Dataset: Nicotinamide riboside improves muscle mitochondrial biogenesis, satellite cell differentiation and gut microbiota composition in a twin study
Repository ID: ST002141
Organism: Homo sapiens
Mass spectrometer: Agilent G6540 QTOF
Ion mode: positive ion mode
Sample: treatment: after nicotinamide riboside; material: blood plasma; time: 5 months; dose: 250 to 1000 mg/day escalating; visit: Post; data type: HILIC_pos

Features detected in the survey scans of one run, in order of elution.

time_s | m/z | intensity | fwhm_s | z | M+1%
414 | 557.447 | 4.0e2 | 14 | - | -
414 | 227.176 | 8.4e2 | 7 | - | -
414 | 485.992 | 7.1e2 | 6 | - | -
414 | 490.948 | 4.9e2 | 7 | 1 | 50
414 | 226.180 | 4.8e2 | 12 | - | -
415 | 225.127 | 5.8e2 | 6 | - | -
415 | 363.312 | 5.5e2 | 8 | - | -
415 | 184.144 | 5.0e2 | 10 | - | -
415 | 423.997 | 4.8e2 | 5 | - | -
415 | 134.044 | 8.8e2 | 3 | - | -
415 | 199.129 | 4.9e2 | 10 | - | -
415 | 571.458 | 4.7e2 | 4 | - | -
415 | 114.091 | 4.3e2 | 8 | - | -
416 | 425.366 | 4.0e2 | 9 | - | -
417 | 428.384 | 4.5e2 | 9 | - | -
417 | 266.224 | 4.5e2 | 4 | - | -
417 | 184.986 | 4.0e2 | 7 | - | -
417 | 133.097 | 6.6e2 | 5 | - | -
417 | 208.135 | 6.0e2 | 7 | - | -
417 | 112.039 | 4.6e2 | 13 | - | -
418 | 336.321 | 6.1e2 | 11 | - | -
418 | 229.198 | 4.8e2 | 26 | - | -
418 | 161.072 | 4.4e2 | 6 | - | -
418 | 502.085 | 1.2e3 | 6 | - | -
418 | 534.041 | 8.9e2 | 6 | - | -
418 | 689.109 | 8.3e2 | 4 | - | -
418 | 387.047 | 7.7e2 | 3 | - | -
418 | 501.077 | 6.6e2 | 5 | - | -
418 | 536.042 | 6.1e2 | 5 | - | -
418 | 538.044 | 5.9e2 | 5 | - | -
418 | 711.090 | 5.7e2 | 4 | - | -
418 | 157.170 | 4.7e2 | 40 | - | -
418 | 103.050 | 4.6e2 | 14 | - | -
418 | 259.024 | 4.0e2 | 5 | - | -
418 | 656.145 | 3.9e2 | 3 | - | -
419 | 365.064 | 1.2e3 | 4 | - | -
419 | 200.041 | 1.2e3 | 6 | - | -
419 | 373.067 | 8.6e2 | 2 | - | -
419 | 535.042 | 6.8e2 | 4 | - | -
419 | 556.022 | 6.5e2 | 6 | - | -
419 | 395.355 | 6.0e2 | 15 | - | -
419 | 83.060 | 4.7e2 | 4 | - | -
420 | 524.068 | 8.0e2 | 6 | - | -
420 | 217.999 | 7.1e2 | 4 | - | -
420 | 245.971 | 4.2e2 | 6 | - | -
420 | 377.324 | 5.8e2 | 17 | - | -
420 | 130.086 | 5.7e2 | 7 | - | -
420 | 340.350 | 4.2e2 | 9 | - | -
420 | 497.423 | 3.8e2 | 17 | - | -
421 | 540.450 | 5.6e2 | 12 | - | -
421 | 312.327 | 5.1e2 | 7 | - | -
422 | 256.001 | 7.6e2 | 8 | - | -
422 | 111.055 | 7.1e2 | 11 | - | -
422 | 199.134 | 5.8e2 | 7 | - | -
422 | 322.286 | 4.4e2 | 9 | - | -
422 | 679.507 | 4.1e2 | 6 | - | -
422 | 266.221 | 3.9e2 | 7 | - | -
423 | 125.070 | 5.3e2 | 6 | - | -
424 | 222.114 | 6.8e2 | 10 | - | -
424 | 208.133 | 6.8e2 | 10 | - | -
424 | 195.148 | 4.4e2 | 10 | - | -
425 | 227.175 | 7.0e2 | 9 | - | -
425 | 339.153 | 3.9e2 | 2 | - | -
426 | 109.076 | 8.2e2 | 9 | - | -
426 | 193.143 | 7.0e2 | 26 | - | -
426 | 90.936 | 5.7e2 | 4 | - | -
426 | 453.401 | 4.9e2 | 7 | - | -
426 | 325.203 | 4.7e2 | 3 | - | -
426 | 184.986 | 9.7e2 | 6 | - | -
426 | 225.130 | 7.0e2 | 3 | - | -
426 | 142.097 | 4.7e2 | 20 | - | -
426 | 300.206 | 3.9e2 | 10 | - | -
428 | 205.155 | 7.1e2 | 5 | - | -
428 | 186.980 | 5.3e2 | 10 | - | -
428 | 116.071 | 7.6e2 | 3 | - | -
428 | 521.126 | 7.0e2 | 4 | - | -
428 | 158.092 | 4.6e2 | 4 | - | -
428 | 114.065 | 4.1e2 | 7 | - | -
429 | 349.229 | 1.3e3 | 2 | - | -
429 | 371.211 | 1.1e3 | 2 | - | -
429 | 227.154 | 5.5e2 | 9 | - | -
430 | 380.338 | 8.8e2 | 29 | 1 | 37
430 | 600.467 | 6.7e2 | 28 | - | -
430 | 266.223 | 4.3e2 | 4 | - | -
430 | 229.120 | 4.2e2 | 4 | - | -
431 | 112.039 | 6.3e2 | 11 | - | -
431 | 378.322 | 4.7e2 | 11 | - | -
431 | 147.078 | 4.5e2 | 7 | - | -
431 | 239.149 | 6.5e2 | 8 | - | -
431 | 708.507 | 5.9e2 | 13 | - | -
431 | 311.313 | 4.6e2 | 6 | - | -
432 | 103.049 | 3.8e2 | 9 | - | -
433 | 336.320 | 6.1e2 | 8 | - | -
433 | 111.091 | 5.4e2 | 7 | - | -
433 | 413.264 | 6.6e2 | 4 | - | -
433 | 195.186 | 5.2e2 | 4 | - | -
433 | 137.070 | 4.7e2 | 18 | - | -
434 | 114.056 | 4.2e2 | 6 | - | -
434 | 394.165 | 1.0e3 | 5 | - | -
434 | 322.283 | 6.6e2 | 8 | - | -
